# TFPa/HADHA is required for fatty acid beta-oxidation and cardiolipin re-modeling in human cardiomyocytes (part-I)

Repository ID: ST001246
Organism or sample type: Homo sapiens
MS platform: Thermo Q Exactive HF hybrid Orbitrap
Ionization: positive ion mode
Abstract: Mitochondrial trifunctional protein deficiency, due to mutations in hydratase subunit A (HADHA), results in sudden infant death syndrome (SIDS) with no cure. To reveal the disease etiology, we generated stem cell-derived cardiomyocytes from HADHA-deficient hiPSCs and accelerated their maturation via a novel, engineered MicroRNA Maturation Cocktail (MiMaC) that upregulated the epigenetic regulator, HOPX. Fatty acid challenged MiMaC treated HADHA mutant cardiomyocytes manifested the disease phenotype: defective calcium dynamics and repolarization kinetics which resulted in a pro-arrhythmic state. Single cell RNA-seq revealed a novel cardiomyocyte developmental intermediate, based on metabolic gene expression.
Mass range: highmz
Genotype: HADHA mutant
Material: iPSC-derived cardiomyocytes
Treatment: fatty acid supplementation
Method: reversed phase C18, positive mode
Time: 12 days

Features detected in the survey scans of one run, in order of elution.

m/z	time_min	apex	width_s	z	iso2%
1935.877	5.62	1.6e5	5	-	-
1927.869	5.62	8.8e4	5	1	-
1512.322	5.63	6.7e5	3	1	-
1466.146	5.63	5.1e5	4	1	-
1923.368	5.63	3.0e5	4	-	-
1558.581	5.63	2.6e5	3	1	-
1536.600	5.63	1.9e5	4	-	-
1899.864	5.63	1.5e5	6	-	-
1923.877	5.63	1.2e5	6	-	-
1575.051	5.64	8.6e4	3	-	-
1685.155	5.65	5.2e5	4	1	79
1918.865	5.65	4.1e5	6	-	-
1656.189	5.65	2.2e5	3	1	-
1894.359	5.65	1.6e5	6	-	-
1958.382	5.66	1.4e5	3	-	-
1897.874	5.66	1.2e5	6	-	-
1614.151	5.67	1.3e5	4	-	-
1884.886	5.67	1.1e5	5	-	-
1357.834	5.67	5.0e5	4	1	37
1661.156	5.67	3.7e5	3	1	57
1331.818	5.67	2.1e5	2	-	-
1602.146	5.68	3.7e5	3	1	-
1469.178	5.68	2.1e5	2	-	-
1622.204	5.68	1.3e5	3	-	-
1628.960	5.68	1.3e5	4	1	-
1454.150	5.68	1.2e5	3	1	-
1522.597	5.68	1.1e5	3	-	-
1279.821	5.68	1.0e5	2	-	-
1772.240	5.68	4.8e4	4	-	-
1219.805	5.71	6.3e5	5	1	32
1259.797	5.71	4.4e5	6	1	24
1981.360	5.71	4.2e5	4	1	63
1571.143	5.71	4.1e5	9	-	-
1648.222	5.71	3.2e5	4	1	-
1617.243	5.71	2.7e5	2	1	-
1669.162	5.71	2.4e5	2	1	-
1614.202	5.71	2.4e5	2	-	-
1545.210	5.71	2.3e5	4	-	-
1601.222	5.71	2.0e5	4	-	-
1760.239	5.71	1.2e5	5	-	-
1445.081	5.71	1.2e5	4	-	-
1446.130	5.72	4.5e5	3	1	45
1641.201	5.72	1.8e5	4	-	-
1700.261	5.72	1.1e5	5	1	-
1903.391	5.73	1.4e5	4	-	-
1918.916	5.73	1.4e5	5	-	-
1895.883	5.73	1.2e5	5	-	-
1878.865	5.73	8.6e4	4	-	-
1892.895	5.73	9.7e4	5	1	-
1520.198	5.74	5.3e5	3	1	-
1502.089	5.74	3.4e5	5	1	-
1921.398	5.74	1.5e5	5	-	-
1963.355	5.74	1.2e5	4	1	-
1913.890	5.74	1.1e5	5	-	-
1896.386	5.74	1.1e5	4	-	-
1875.878	5.74	6.7e4	3	-	-
1890.374	5.74	6.0e4	4	2	-
1427.046	5.75	1.6e5	5	-	-
1919.906	5.75	1.1e5	4	-	-
1527.093	5.76	6.6e5	2	-	-
1452.076	5.76	5.3e5	4	1	-
1618.130	5.76	4.6e5	3	1	-
1610.127	5.76	3.5e5	5	1	-
1537.134	5.76	3.2e5	8	-	-
1654.192	5.76	2.9e5	4	1	44
1833.291	5.76	2.7e5	3	1	-
1902.872	5.76	1.5e5	4	-	-
1832.288	5.76	1.5e5	3	-	-
1603.158	5.76	1.4e5	3	-	-
1923.889	5.76	1.4e5	4	1	-
1900.383	5.76	1.3e5	5	-	-
1938.919	5.76	9.9e4	6	-	-
1887.378	5.76	9.6e4	5	2	-
1919.390	5.76	9.5e4	4	-	-
1902.402	5.76	8.3e4	5	-	-
1486.119	5.77	4.3e5	5	1	-
1508.195	5.77	2.8e5	4	1	-
1615.189	5.77	2.6e5	6	-	-
1290.850	5.77	2.0e5	6	-	-
1633.128	5.77	1.5e5	7	-	-
1912.888	5.77	1.4e5	2	-	-
1932.899	5.77	1.3e5	6	-	-
1949.401	5.77	1.2e5	5	-	-
1936.908	5.77	1.2e5	2	-	-
1966.910	5.77	1.2e5	5	-	-
1916.876	5.77	1.1e5	2	-	-
1916.392	5.77	1.1e5	6	-	-
1917.909	5.77	1.1e5	5	-	-
1900.891	5.77	1.1e5	4	1	-
1928.892	5.77	1.1e5	5	-	-
1947.898	5.77	9.9e4	5	1	105
1858.301	5.77	8.2e4	3	1	-
1933.391	5.77	6.3e4	7	1	-
1945.397	5.78	1.4e5	6	1	78
1925.386	5.78	1.2e5	4	2	-
1913.396	5.78	1.2e5	4	-	-
1943.903	5.78	1.2e5	6	1	95
1958.898	5.78	9.7e4	5	-	-
1931.405	5.78	8.2e4	5	-	-
1981.410	5.78	7.0e4	2	-	-
1552.098	5.79	4.3e5	5	1	106
1981.909	5.79	8.1e4	5	1	-
1937.390	5.79	7.8e4	6	1	-
1357.834	5.79	7.7e4	6	-	-
1612.149	5.79	5.9e5	5	1	-
1680.211	5.79	1.2e5	5	1	71
1706.151	5.79	1.1e5	3	1	48
1619.112	5.79	1.1e5	3	-	-
1934.905	5.79	1.0e5	10	-	-
1979.906	5.79	9.2e4	5	-	-
1990.918	5.79	8.7e4	4	-	-
1971.908	5.79	8.5e4	3	-	-
1960.402	5.79	7.8e4	6	-	-
1971.411	5.79	7.3e4	5	1	93
1984.400	5.79	6.8e4	5	2	-
1997.414	5.79	6.8e4	4	-	-
1637.156	5.79	6.7e4	4	-	-
1940.887	5.79	6.1e4	6	2	-
1574.628	5.79	4.4e4	3	-	-
1676.258	5.80	5.6e5	3	1	-
1422.126	5.80	4.0e5	3	1	44
1642.130	5.80	3.0e5	4	1	56
1289.846	5.80	1.7e5	6	-	-
1634.141	5.80	1.4e5	5	-	-
1528.187	5.80	1.3e5	4	-	-
1679.266	5.80	1.2e5	3	-	-
1931.897	5.80	9.6e4	9	-	-
1955.904	5.80	8.3e4	4	1	-
1445.083	5.80	8.0e4	5	-	-
1402.053	5.80	7.8e4	6	1	-
1604.174	5.80	7.7e4	8	-	-
1421.080	5.80	7.7e4	7	-	-
1948.413	5.80	7.6e4	5	-	-
1956.402	5.80	7.6e4	4	1	-
1291.850	5.80	7.4e4	4	-	-
1946.908	5.80	7.3e4	5	-	-
1550.625	5.80	7.2e4	3	-	-
1950.904	5.80	6.7e4	6	1	-
1569.624	5.80	6.5e4	3	1	-
1601.099	5.80	6.4e4	2	-	-
1994.413	5.80	6.3e4	2	1	106
1968.398	5.80	6.2e4	6	2	-
1995.902	5.80	5.3e4	2	2	-
1992.913	5.80	4.8e4	3	1	-
1638.178	5.81	3.1e5	4	1	-
1578.106	5.81	3.0e5	3	1	-
1307.815	5.81	1.2e5	4	1	-
1664.111	5.81	9.7e4	3	1	-
1960.910	5.81	7.6e4	3	1	-
1311.832	5.81	7.6e4	4	1	-
1937.898	5.81	7.2e4	11	1	-
1988.913	5.81	7.1e4	4	1	-
1383.847	5.81	7.0e4	3	-	-
1962.400	5.81	6.9e4	3	-	-
1950.381	5.81	6.8e4	4	1	-
1558.629	5.81	5.4e4	5	-	-
1997.915	5.81	5.3e4	3	-	-
1441.020	5.82	1.7e5	3	1	58
1932.407	5.82	7.2e4	9	-	-
1566.620	5.82	7.1e4	2	-	-
1358.833	5.82	7.1e4	5	-	-
1943.390	5.82	6.6e4	5	-	-
1983.408	5.82	6.2e4	3	-	-
1977.401	5.82	6.0e4	4	2	-
1973.898	5.82	6.0e4	3	1	-
1975.393	5.82	5.6e4	3	-	-
1991.407	5.82	5.1e4	3	2	-
1415.003	5.83	1.7e5	6	-	-
1320.116	5.83	1.4e5	4	1	-
1412.143	5.83	1.2e5	4	1	51
1352.047	5.83	1.2e5	3	1	-
1451.058	5.83	1.1e5	5	-	-
1417.011	5.83	1.0e5	5	1	-
1660.262	5.83	1.0e5	5	1	72
1338.975	5.83	9.4e4	2	-	-
1333.832	5.83	8.1e4	3	1	-
1955.407	5.83	7.6e4	5	-	-
1501.077	5.83	6.4e4	3	-	-
1629.167	5.83	5.9e4	5	-	-
1330.099	5.83	5.3e4	3	1	-
1386.122	5.83	4.6e4	4	1	-
1236.964	5.84	5.8e5	3	1	36
1370.134	5.84	2.2e5	3	1	37
1325.900	5.84	2.0e5	3	1	37
1346.130	5.84	1.6e5	3	1	-
1370.958	5.84	1.2e5	3	1	-
1414.007	5.84	7.4e4	2	-	-
1548.608	5.84	5.3e4	5	-	-
1578.613	5.84	4.2e4	4	-	-
1567.100	5.85	1.9e5	3	-	-
1400.045	5.85	1.3e5	2	1	-
1387.976	5.85	7.3e4	2	-	-
1420.080	5.85	7.1e4	5	-	-
1446.090	5.86	6.7e5	3	1	-
1462.115	5.86	6.7e5	2	1	-
1562.147	5.86	6.3e5	3	-	-
1518.096	5.86	5.5e5	6	1	-
1364.989	5.86	5.4e5	3	1	49
1471.098	5.86	4.4e5	4	-	-
1476.159	5.86	3.6e5	2	-	-
